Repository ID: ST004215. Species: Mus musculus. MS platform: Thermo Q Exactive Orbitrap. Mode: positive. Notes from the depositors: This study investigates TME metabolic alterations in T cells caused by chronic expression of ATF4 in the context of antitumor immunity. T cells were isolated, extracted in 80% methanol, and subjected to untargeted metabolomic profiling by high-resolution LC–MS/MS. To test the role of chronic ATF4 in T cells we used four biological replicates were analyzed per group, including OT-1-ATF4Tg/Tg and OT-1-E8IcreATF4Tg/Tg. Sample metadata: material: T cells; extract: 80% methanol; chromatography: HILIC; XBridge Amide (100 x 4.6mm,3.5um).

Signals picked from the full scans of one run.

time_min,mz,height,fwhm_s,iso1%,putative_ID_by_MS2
3.08,85.392,1.6e6,7,-,
3.08,773.491,1.1e6,10,52,
3.08,751.509,1.1e6,7,56,
3.08,85.391,8.8e5,7,-,
3.08,98.320,8.0e5,8,-,
3.08,507.354,7.4e5,8,29,
3.08,85.504,6.6e5,7,-,
3.10,414.215,5.0e6,27,21,
3.10,538.519,2.1e6,12,38,
3.10,766.557,1.2e6,8,42,
3.10,398.241,1.1e6,27,24,
3.13,372.293,2.7e6,5,-,
3.13,434.312,1.8e6,20,26,
3.13,453.167,1.6e6,5,31,
3.13,599.390,8.3e5,7,38,
3.13,473.264,6.5e5,5,-,
3.16,83.060,6.9e6,18,-,
3.16,432.238,4.7e6,7,27,
3.16,404.217,1.1e6,8,-,
3.16,123.055,5.0e5,22,6,C6H6N2O [M+H]+
3.19,404.206,3.6e7,7,25,
3.19,425.136,7.9e6,8,25,
3.19,387.180,7.3e6,7,23,
3.19,445.233,2.2e6,10,25,
3.19,811.307,1.3e6,5,49,
3.19,790.377,1.2e6,7,-,
3.19,387.193,1.0e6,7,17,
3.19,409.161,7.9e5,8,24,
3.19,405.221,4.8e5,7,-,
3.24,228.196,5.0e6,8,13,
3.24,266.151,6.6e5,8,-,
3.24,391.270,6.5e5,8,-,
3.27,214.180,5.8e5,7,-,
3.33,420.201,2.0e6,9,24,
3.33,403.174,4.8e5,9,-,
3.39,316.211,1.5e6,10,16,
3.39,419.169,1.0e6,17,22,
3.39,150.058,7.5e5,67,-,Methionine; C5H11NO2S [M+H]+
3.47,83.060,6.8e6,12,-,
3.47,118.086,6.2e6,36,-,C5H12NO2+
3.47,466.175,3.2e6,9,21,
3.47,81.045,2.9e6,9,-,
3.50,700.570,1.9e6,7,47,
3.50,485.358,1.7e6,12,28,
3.50,436.196,1.2e6,12,22,
3.50,219.113,5.0e5,7,-,
3.53,83.060,6.5e6,7,-,
3.56,521.335,5.0e5,14,33,
3.62,81.045,2.6e6,41,-,
3.62,832.584,1.0e6,7,56,
3.62,792.588,5.4e5,8,46,
3.65,808.583,4.2e6,7,54,
3.65,806.568,2.4e6,7,50,
3.65,834.599,1.7e6,7,47,
3.65,836.613,1.6e6,7,49,
3.65,768.588,1.6e6,8,48,
3.65,794.604,1.3e6,7,56,
3.65,370.404,7.9e5,8,22,
3.65,796.618,6.6e5,8,48,
3.67,782.567,7.2e6,7,48,
3.67,810.598,5.7e6,8,49,
3.67,784.582,5.1e6,8,48,
3.67,838.628,8.8e5,8,56,
3.67,748.525,7.3e5,8,58,
3.67,780.552,6.9e5,7,59,
3.67,770.602,6.2e5,8,48,
3.70,758.567,1.6e7,8,48,
3.70,786.598,1.3e7,8,48,
3.70,744.589,1.4e6,7,54,
3.70,756.551,1.3e6,7,39,
3.70,772.582,9.7e5,7,50,
3.70,750.541,8.7e5,7,51,
3.70,84.284,6.2e5,8,-,
3.70,772.619,6.0e5,8,37,
3.70,792.551,5.5e5,10,47,
3.70,87.399,5.1e5,7,-,
3.73,760.582,3.4e7,8,47,
3.73,732.552,2.5e7,8,46,
3.73,746.604,3.9e6,8,46,
3.73,730.537,2.3e6,8,48,
3.73,746.568,1.9e6,10,48,
3.73,724.526,1.8e6,8,49,
3.73,718.573,1.6e6,8,50,
3.73,314.341,1.5e6,8,25,
3.73,752.557,1.2e6,8,47,
3.73,766.536,9.2e5,7,39,
3.73,774.597,8.1e5,8,53,
3.73,84.620,6.5e5,8,-,
3.73,814.630,6.3e5,10,47,
3.76,734.567,1.5e7,8,42,
3.76,706.537,1.4e7,8,42,
3.76,788.613,5.6e6,10,43,
3.76,704.521,4.0e6,8,44,
3.76,768.551,1.9e6,8,55,
3.76,720.588,1.6e6,8,35,
3.76,720.552,9.8e5,8,43,
3.76,740.521,8.9e5,7,51,
3.76,692.557,8.3e5,8,54,
3.76,84.507,7.0e5,7,-,
3.76,78.503,5.7e5,7,-,
3.76,81.618,5.4e5,7,-,
3.76,416.227,5.1e5,10,-,
3.76,81.392,5.1e5,10,-,
3.78,678.505,2.9e6,8,37,
3.78,718.536,1.2e6,10,42,
3.78,702.541,8.4e5,7,-,
3.78,744.552,7.9e5,8,44,
3.78,286.310,5.0e5,5,-,
3.81,703.573,7.5e6,7,-,
3.84,244.191,1.2e6,7,-,
3.84,482.324,5.6e5,5,-,
3.84,585.374,5.4e5,7,-,
3.90,118.086,6.0e6,22,-,C5H12NO2+
3.90,146.165,1.4e6,10,-,spermidine; C7H19N3 [M+H]+
3.90,72.081,7.9e5,13,4,
3.90,64.016,7.3e5,152,-,
3.90,84.081,4.9e5,12,-,
3.92,132.102,2.7e7,22,7,
3.92,122.081,7.3e5,29,-,
4.07,79.990,1.1e6,96,-,
4.18,132.102,2.7e7,12,-,
4.18,118.086,6.2e6,12,-,C5H12NO2+
4.18,86.096,1.9e6,53,-,
4.18,123.055,1.5e6,14,7,C6H6N2O [M+H]+
4.18,146.165,1.5e6,28,8,spermidine; C7H19N3 [M+H]+
4.27,83.060,6.0e6,9,-,
4.27,81.045,2.5e6,10,-,
4.35,83.060,5.4e6,5,-,
4.38,123.055,1.6e6,12,-,
4.38,124.087,9.0e5,55,6,
4.38,150.058,7.0e5,10,-,Methionine; C5H11NO2S [M+H]+
4.47,123.055,1.6e6,10,-,
4.47,146.165,1.2e6,10,-,spermidine; C7H19N3 [M+H]+
4.53,132.102,2.8e7,80,7,C6H14NO2+
4.53,118.086,7.1e6,59,-,C5H12NO2+
4.53,166.086,3.9e6,40,-,C9H11NO2 [M+H]+
4.53,122.081,9.4e5,31,-,
4.53,150.058,7.8e5,12,-,Methionine; C5H11NO2S [M+H]+
4.58,83.060,6.2e6,12,-,
4.64,133.105,1.5e6,12,-,
4.67,166.086,3.4e6,21,-,C9H11NO2 [M+H]+
4.73,83.060,6.4e6,14,6,
4.73,150.058,7.2e5,17,-,Methionine; C5H11NO2S [M+H]+
4.79,81.045,3.1e6,21,-,
4.90,83.060,6.7e6,16,-,
4.90,104.107,5.2e5,7,-,
4.96,86.096,1.7e6,16,-,
4.99,122.081,1.0e6,36,-,
5.05,95.060,9.6e5,90,-,
5.08,81.045,3.1e6,36,-,
5.08,86.096,1.6e6,22,-,
5.11,393.172,7.6e6,38,20,
5.13,83.060,6.6e6,5,-,
5.25,122.081,9.6e5,7,-,
5.25,123.055,6.5e5,10,-,C6H6N2O [M+H]+
5.28,340.393,5.3e6,9,23,
5.28,133.105,1.5e6,14,-,
5.31,83.060,7.0e6,19,-,
5.31,166.086,3.5e6,9,-,C9H11NO2 [M+H]+
5.31,312.362,1.8e6,9,22,
5.34,284.331,8.8e6,9,21,
5.36,118.086,6.4e6,21,-,C5H12NO2+
5.36,133.105,1.7e6,16,-,
5.36,122.081,9.7e5,23,-,
5.39,256.300,1.6e6,9,15,
5.45,83.060,6.5e6,24,-,
5.48,146.165,1.4e6,19,-,spermidine; C7H19N3 [M+H]+
5.60,133.105,1.6e6,5,-,
5.60,208.154,5.7e5,45,-,
5.63,166.086,3.4e6,9,-,C9H12NO2+
5.63,95.060,9.2e5,87,-,
5.63,150.058,7.1e5,9,-,Methionine; C5H11NO2S [M+H]+
5.63,116.071,5.0e5,23,-,
5.65,146.165,1.8e6,9,-,spermidine; C7H19N3 [M+H]+
5.71,133.105,1.5e6,7,-,
5.77,81.045,2.8e6,23,-,
5.77,86.096,1.7e6,26,-,
5.77,125.071,6.7e5,61,-,
5.80,83.060,6.0e6,26,-,
5.83,118.086,6.8e6,21,-,C5H12NO2+
5.83,90.055,1.1e6,128,-,
5.86,166.086,3.8e6,12,-,C9H11NO2 [M+H]+
5.86,146.165,3.2e6,12,-,spermidine; C7H19N3 [M+H]+
5.86,79.990,1.1e6,33,-,
5.86,171.149,8.3e5,21,-,
5.89,393.285,1.1e6,9,20,
5.89,123.055,5.9e5,35,-,C6H6N2O [M+H]+
5.89,105.042,5.3e5,54,-,
5.92,81.045,2.3e6,7,-,
6.00,393.285,1.3e6,7,20,
6.00,434.312,8.5e5,7,24,
6.00,414.214,6.7e5,5,19,
6.03,146.165,3.8e6,12,7,spermidine; C7H19N3 [M+H]+
6.03,136.940,1.3e6,118,2,
6.03,79.990,1.0e6,19,-,
6.03,120.966,7.3e5,109,-,
6.03,181.028,5.1e5,45,-,
6.03,165.051,4.7e5,45,9,
6.06,130.159,1.2e6,9,7,
6.09,90.055,1.0e6,61,-,
6.12,166.086,4.0e6,16,-,C9H12NO2+
6.12,230.140,6.8e5,106,-,
6.15,83.060,5.0e6,16,-,
6.20,124.087,2.3e6,59,6,
6.26,132.102,2.9e7,45,6,C6H14NO2+
6.26,166.086,4.3e6,9,-,C9H12NO2+
6.26,133.105,1.9e6,24,-,
6.26,122.081,1.1e6,43,4,
6.29,86.096,1.5e6,16,-,
6.38,86.096,1.5e6,33,-,
6.49,171.149,6.2e6,10,10,
6.49,83.060,4.4e6,9,-,
6.55,150.058,1.0e6,55,-,Methionine; C5H11NO2S [M+H]+
6.55,114.066,9.1e5,21,4,
6.61,202.180,1.9e6,10,11,
6.69,713.065,3.8e6,19,9,
6.69,711.068,3.3e6,19,8,
6.69,717.059,1.8e6,19,6,
6.69,709.071,1.5e6,19,-,
6.69,179.040,5.6e5,19,-,
6.69,177.043,5.5e5,19,-,
6.72,130.050,6.9e5,38,5,
6.87,118.086,7.0e6,21,-,C5H12NO2+
6.87,146.165,9.3e5,9,-,spermidine; C7H19N3 [M+H]+
6.90,120.065,4.8e5,206,-,C4H10NO3+
6.92,302.195,2.6e6,7,16,
6.92,133.105,1.7e6,7,-,
7.01,166.086,5.2e6,14,-,C9H12NO2+
7.01,90.055,1.0e6,12,-,
7.04,122.081,7.7e5,21,-,
7.07,230.140,5.0e5,115,-,
7.09,74.096,6.4e5,214,-,
7.09,353.116,5.7e5,14,16,
7.09,166.950,4.7e5,12,-,
7.15,86.096,1.6e6,22,-,
7.21,220.118,1.2e6,9,7,C9H18NO5+
7.24,181.028,9.2e5,58,-,
7.24,165.051,6.4e5,58,4,
7.27,83.060,4.2e6,9,-,
7.27,150.112,1.1e6,10,6,
7.32,105.042,5.4e5,53,-,
7.41,232.154,1.6e6,24,10,
7.41,136.940,1.6e6,36,2,
7.55,166.086,6.2e6,111,9,C9H11NO2 [M+H]+
7.55,139.050,7.9e5,9,5,
7.58,79.990,1.4e6,175,-,
7.67,83.060,3.7e6,8,-,
7.70,105.042,5.5e5,31,-,
7.72,205.961,4.9e5,7,-,
7.78,239.106,2.1e7,7,8,
7.78,277.061,4.7e6,7,7,
7.78,86.096,2.4e6,12,-,
7.78,261.088,1.1e6,7,-,
7.78,158.165,1.0e6,24,7,
7.89,132.102,4.5e7,217,7,C6H14NO2+
7.89,125.071,6.8e5,76,-,
7.92,158.154,4.6e6,7,9,
7.92,218.138,6.6e5,17,10,
7.92,177.102,6.0e5,7,-,
8.01,86.096,2.2e6,57,-,
8.01,199.180,1.1e6,9,11,
8.01,119.090,8.0e5,17,-,
8.01,95.060,4.8e5,12,-,
8.01,158.117,4.8e5,17,8,
8.07,185.165,9.6e6,7,11,
8.07,133.105,1.8e6,7,-,
8.07,302.243,8.2e5,9,18,
8.15,150.058,2.1e6,45,5,Methionine; C5H11NO2S [M+H]+
8.18,95.060,5.1e5,7,-,
8.21,118.086,2.6e7,26,5,
8.21,74.096,2.8e6,12,4,
8.21,144.102,5.1e5,21,7,
8.24,176.139,5.0e6,19,7,
8.24,162.076,4.0e6,22,6,
8.24,156.042,1.1e6,19,5,
8.24,140.068,6.0e5,17,6,
8.33,134.117,1.0e6,10,6,
8.33,105.042,6.5e5,24,-,
8.35,124.087,1.1e6,38,-,
8.41,173.165,1.5e6,10,10,
8.53,182.081,9.3e5,19,9,C9H12NO3+
8.53,203.223,6.6e5,56,-,
8.53,185.165,5.5e5,12,11,
8.55,239.105,5.5e6,8,8,
8.55,277.061,5.4e5,10,11,
8.61,64.016,8.8e5,110,3,
8.61,72.081,8.5e5,285,-,
8.64,146.165,1.7e7,63,7,spermidine; C7H19N3 [M+H]+
8.64,204.123,5.7e6,17,9,C9H18NO4+
8.64,81.045,1.7e6,19,-,
8.64,129.138,5.9e5,62,-,
8.72,126.022,6.0e7,14,0,
8.72,143.048,4.9e6,24,2,
8.72,251.036,3.6e6,12,3,
8.72,167.048,3.2e6,24,4,
8.72,163.978,2.2e6,27,3,
8.72,148.004,2.0e6,27,2,
8.72,70.065,1.8e6,14,-,
8.72,241.085,1.5e6,12,7,
8.72,127.025,1.3e6,24,-,
8.72,376.050,5.4e5,10,-,
8.78,83.060,4.1e6,17,-,
8.84,231.133,5.3e5,17,12,
8.86,116.070,7.6e7,19,0,C5H10NO2+
8.86,117.074,4.6e6,19,2,
8.86,123.055,7.1e5,139,-,C6H6N2O [M+H]+
8.89,70.065,2.0e6,15,4,
8.89,176.008,6.0e5,12,6,
8.89,116.075,4.9e5,20,16,
8.92,64.016,8.7e5,150,-,
8.95,86.096,1.6e6,15,-,
8.98,83.060,3.9e6,9,-,
8.98,72.081,8.1e5,22,-,
8.98,105.042,6.8e5,29,-,
8.98,229.154,5.0e5,24,-,
9.01,81.045,1.6e6,26,-,
9.04,106.086,1.7e6,5,-,
9.06,200.175,5.5e5,14,10,
9.06,125.071,4.8e5,55,-,
9.15,106.086,1.0e7,9,4,
9.15,83.060,3.8e6,31,-,
9.18,86.096,1.6e6,14,-,
9.18,104.107,1.6e6,5,-,
9.18,72.081,7.5e5,21,-,
9.26,104.107,8.4e6,7,-,
9.26,211.165,1.1e6,12,8,
9.29,166.086,4.8e6,31,-,C9H12NO2+
9.29,86.096,1.7e6,12,-,
9.35,81.045,1.6e6,9,-,
9.35,105.042,7.4e5,36,-,
9.38,120.966,8.5e5,46,-,
9.38,123.055,7.4e5,10,-,C6H6N2O [M+H]+
9.38,104.992,4.7e5,17,-,
9.46,104.107,2.7e7,9,-,
9.46,81.045,1.6e6,10,-,
9.49,86.096,1.7e6,26,-,
9.49,90.055,1.7e6,43,-,
9.55,104.107,2.7e7,14,6,
9.55,83.060,3.8e6,17,-,
9.58,90.055,5.2e6,5,-,
9.61,166.086,4.4e6,14,-,C9H12NO2+
9.64,81.045,1.5e6,32,-,
9.64,95.060,4.8e5,17,-,
9.66,132.077,5.7e6,7,-,
9.66,110.027,4.6e6,19,2,
9.72,90.055,9.6e6,8,-,
9.78,90.055,1.1e7,13,3,
9.81,132.066,1.8e7,19,5,
9.81,105.110,7.2e5,15,-,
9.83,132.077,2.3e7,15,4,
9.83,194.966,6.8e5,15,4,
9.86,118.086,8.1e6,37,-,C5H12NO2+
9.86,166.086,4.8e6,25,-,C9H11NO2 [M+H]+
9.86,122.081,1.4e6,169,-,
9.92,104.107,1.1e7,12,-,
9.97,162.112,1.3e7,17,8,C7H16NO3+
10.03,120.065,2.2e6,25,5,
10.03,151.144,8.1e5,10,5,
10.06,76.076,3.1e6,19,3,
10.14,148.060,6.0e7,10,6,glutamic acid; C5H9NO4 [M+H]+
10.14,308.090,2.5e7,10,10,
10.14,90.055,7.9e6,12,-,
10.14,146.092,6.4e6,15,5,
10.14,346.046,2.4e6,12,9,
10.14,330.072,1.6e6,12,10,
10.14,615.173,8.8e5,8,25,
10.17,166.086,4.8e6,12,-,C9H11NO2 [M+H]+
10.17,83.060,4.2e6,15,-,
10.17,116.071,1.7e6,8,-,
10.17,81.045,1.5e6,85,-,
10.17,217.129,7.6e5,13,10,
10.17,213.123,6.3e5,24,12,
10.17,95.060,4.8e5,130,-,
10.20,76.039,2.0e6,10,-,
10.20,129.066,1.9e6,12,5,
10.20,86.096,1.8e6,42,-,
10.20,60.045,5.1e5,73,-,
10.23,156.077,5.2e5,17,5,C6H10N3O2+
10.26,116.071,1.6e6,7,-,
10.28,90.055,8.6e6,15,-,
10.28,104.071,3.0e6,8,-,
10.28,76.039,2.7e6,19,2,
10.28,158.165,1.1e6,83,8,
10.28,72.081,9.4e5,63,-,
10.28,89.107,5.7e5,22,4,
10.31,122.081,1.6e6,73,-,
10.37,118.086,7.7e6,58,-,C5H12NO2+
10.37,120.065,6.0e5,88,-,C4H10NO3+
10.40,83.060,4.1e6,19,-,
10.42,258.110,1.4e7,20,8,
10.42,130.050,4.6e6,14,5,
10.42,116.071,1.5e6,17,-,
10.45,104.071,4.2e6,12,4,C4H10NO2+
10.45,134.045,2.2e6,15,4,C4H7NO4 [M+H]+
10.45,131.118,1.3e6,14,-,
10.51,560.078,5.1e5,10,17,
10.54,147.076,9.8e6,17,5,Glutamine; C5H10N2O3 [M+H]+
10.59,296.065,1.3e6,20,7,
10.59,74.060,4.7e5,73,-,
10.62,280.091,6.9e5,19,10,
